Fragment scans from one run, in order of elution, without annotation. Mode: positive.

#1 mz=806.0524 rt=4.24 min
134.063;8  134.972;7  146.065;17  173.085;10  189.101;10  232.124;6  357.443;6  374.303;7  382.115;6  404.103;9  407.664;6  447.192;100  448.194;36  466.224;7  469.170;10  470.191;6  549.004;6  555.979;6

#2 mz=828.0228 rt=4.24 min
160.935;7  211.079;12  226.956;9  242.304;7  297.933;8  346.152;7  365.796;10  382.119;11  383.125;8  404.109;7  405.109;10  411.704;9  435.119;8  453.197;7  468.961;8  469.176;100  470.174;23  575.749;7

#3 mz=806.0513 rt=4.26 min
133.053;19  146.066;21  191.118;19  201.095;26  282.270;19  304.774;23  309.335;20  404.096;26  432.016;22  446.923;19  447.104;24  447.192;100  448.190;61  449.200;22  453.330;35  556.026;21  613.236;20  710.831;20

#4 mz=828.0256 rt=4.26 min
151.031;14  159.080;14  213.103;13  242.918;16  379.221;18  405.096;13  412.104;13  428.848;13  433.067;19  469.175;100  470.179;28  487.181;14  532.064;14  567.105;22  569.220;15  640.190;17  689.969;13  700.264;13

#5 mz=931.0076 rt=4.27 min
157.817;17  388.215;21  424.232;21  443.169;18  464.825;20  469.166;35  470.168;27  471.214;25  485.143;100  486.151;39  487.149;21  557.956;16  647.062;19  698.001;18  779.241;18  789.027;17  844.292;16  902.317;23

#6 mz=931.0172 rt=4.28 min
128.953;9  270.969;8  288.128;8  309.087;9  348.073;10  370.072;9  469.180;20  470.180;26  482.672;9  484.961;10  485.146;100  486.150;25  487.147;12  489.138;13  546.885;8  658.146;8  726.716;9  727.736;10

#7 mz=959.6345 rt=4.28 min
236.172;35  244.182;40  271.215;29  286.078;32  335.872;40  340.840;31  358.257;35  405.117;28  448.123;40  449.071;28  453.341;33  454.344;51  466.999;39  469.174;100  470.666;28  478.470;32  509.259;44  616.771;30

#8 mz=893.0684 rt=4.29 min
146.063;8  160.085;5  191.116;6  232.122;7  233.139;5  259.076;5  286.074;5  292.367;5  428.099;4  443.159;23  444.161;8  447.189;100  448.192;32  449.195;7  469.173;15  472.936;5  591.641;5  634.172;4

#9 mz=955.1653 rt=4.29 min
190.165;24  286.101;20  289.183;24  363.133;31  369.143;22  389.302;20  407.335;19  417.943;22  422.971;21  447.217;19  453.352;27  469.177;100  470.179;50  471.170;24  527.149;20  647.369;29  882.951;19  942.806;20

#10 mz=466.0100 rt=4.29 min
122.064;17  146.058;20  148.076;17  168.049;17  182.157;17  189.103;27  190.124;21  191.120;22  211.083;100  212.085;26  229.092;20  233.127;19  234.088;18  239.097;32  254.099;55  255.108;17  346.131;20  447.183;39

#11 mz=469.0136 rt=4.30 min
148.076;13  160.010;17  166.055;11  168.047;23  178.023;13  211.085;100  212.089;33  222.063;11  231.092;11  235.097;13  252.715;11  254.101;42  255.108;20  295.923;14  306.719;13  337.109;12  365.001;13  435.095;12

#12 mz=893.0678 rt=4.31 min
147.074;5  164.002;6  173.089;5  229.075;4  232.120;4  356.177;4  425.870;4  426.823;4  443.162;7  444.157;5  447.028;6  447.189;100  448.193;45  449.198;9  451.204;5  469.169;12  470.183;9  686.930;4

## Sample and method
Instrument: maXis
This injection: method: Bruker maXis qTOF, positive ESI, C18 reversed phase LC-MS/MS; run type: standard; material: natural product library compound MLS001141399
Study: NIH Natural Products Library
